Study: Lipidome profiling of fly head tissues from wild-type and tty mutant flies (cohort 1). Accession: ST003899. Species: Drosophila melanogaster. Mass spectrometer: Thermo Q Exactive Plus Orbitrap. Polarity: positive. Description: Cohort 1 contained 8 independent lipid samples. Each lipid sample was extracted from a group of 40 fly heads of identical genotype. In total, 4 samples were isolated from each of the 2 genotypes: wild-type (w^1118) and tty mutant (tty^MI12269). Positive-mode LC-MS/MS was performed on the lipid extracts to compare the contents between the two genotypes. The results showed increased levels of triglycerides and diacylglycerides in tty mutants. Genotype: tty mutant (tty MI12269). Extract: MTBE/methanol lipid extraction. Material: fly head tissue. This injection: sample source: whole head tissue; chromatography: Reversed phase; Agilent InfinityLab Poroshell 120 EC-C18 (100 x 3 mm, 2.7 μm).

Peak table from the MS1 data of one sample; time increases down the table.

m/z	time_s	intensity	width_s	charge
828.650	904	4.9e4	8	-
521.457	904	4.9e4	9	-
327.078	904	4.8e4	11	-
752.640	905	3.8e5	13	1
858.718	905	1.6e5	12	-
779.659	905	1.4e5	11	-
860.677	905	8.0e4	12	-
931.779	905	7.4e4	13	-
842.703	905	6.1e4	6	-
843.706	905	6.0e4	6	-
829.730	905	5.1e4	8	-
389.346	905	4.9e4	3	-
731.602	905	4.9e4	7	-
850.786	905	4.9e4	9	-
384.296	905	4.8e4	8	-
327.008	905	1.6e5	71	-
626.681	905	1.1e5	10	1
878.817	905	8.3e4	36	-
696.686	905	7.8e4	12	-
861.680	905	7.2e4	9	-
732.579	905	6.8e4	5	-
770.687	905	6.8e4	9	-
748.717	905	6.7e4	12	-
558.510	905	6.2e4	13	-
828.730	905	5.5e4	14	-
675.554	905	5.2e4	6	-
831.693	906	5.0e4	3	-
904.796	906	5.8e4	10	-
626.609	906	5.4e4	7	-
906.777	907	2.2e5	27	1
813.659	907	1.2e5	10	-
740.713	907	1.1e5	12	1
794.713	907	1.0e5	5	-
881.763	907	7.6e4	21	-
818.685	907	6.2e4	13	-
435.315	907	6.1e4	25	-
437.363	907	5.8e4	8	-
829.653	907	4.9e4	3	-
433.331	907	4.9e4	11	-
713.569	907	3.7e5	9	1
797.786	907	2.4e5	17	-
804.672	907	1.4e5	12	-
930.776	907	1.4e5	13	-
819.626	907	1.2e5	8	1
423.456	907	8.9e4	12	-
859.524	907	8.5e4	10	-
694.634	907	8.1e4	9	-
519.550	907	7.3e4	15	-
591.608	907	6.4e4	9	-
353.175	907	5.6e4	20	-
710.702	907	4.8e4	5	-
635.598	907	4.6e4	4	-
796.703	908	1.6e5	11	1
616.566	908	9.2e4	7	-
860.528	908	7.6e4	8	-
561.917	908	7.2e4	22	-
354.285	908	6.8e4	3	-
652.625	908	5.4e4	4	-
451.487	908	5.2e4	6	-
767.695	908	5.0e5	19	-
817.680	908	1.8e5	9	-
812.656	908	1.6e5	11	-
699.622	908	1.3e5	6	-
758.629	908	1.3e5	10	1
932.792	908	1.2e5	30	-
440.483	908	9.8e4	6	-
748.609	909	8.2e4	11	-
701.570	909	1.8e5	8	1
699.595	909	1.1e5	8	-
451.451	910	6.3e4	6	-
772.624	910	5.9e4	7	-
785.706	910	5.2e4	5	-
750.624	910	5.2e4	6	-
746.629	910	3.1e5	9	1
705.544	910	1.0e5	8	-
622.650	910	9.3e4	11	1
805.674	910	9.0e4	19	-
791.695	910	8.5e4	11	-
536.958	910	6.6e4	20	-
757.557	910	6.1e4	8	-
536.577	910	5.7e4	5	-
449.472	910	5.3e4	4	-
750.557	910	5.1e4	4	-
740.677	911	4.6e5	20	-
727.566	911	2.3e5	7	-
822.718	911	2.0e5	17	1
739.585	911	1.7e5	8	1
621.974	911	1.3e5	66	-
876.802	911	1.2e5	40	-
774.625	911	1.1e5	10	-
491.519	911	9.8e4	10	-
882.776	911	8.9e4	6	-
605.624	911	7.7e4	6	-
361.184	911	6.2e4	10	-
728.587	911	5.5e4	9	-
437.472	911	5.2e4	5	-
440.381	911	2.7e5	10	-
774.733	911	1.8e5	10	1
977.857	911	1.5e5	9	1
848.734	911	1.1e5	19	-
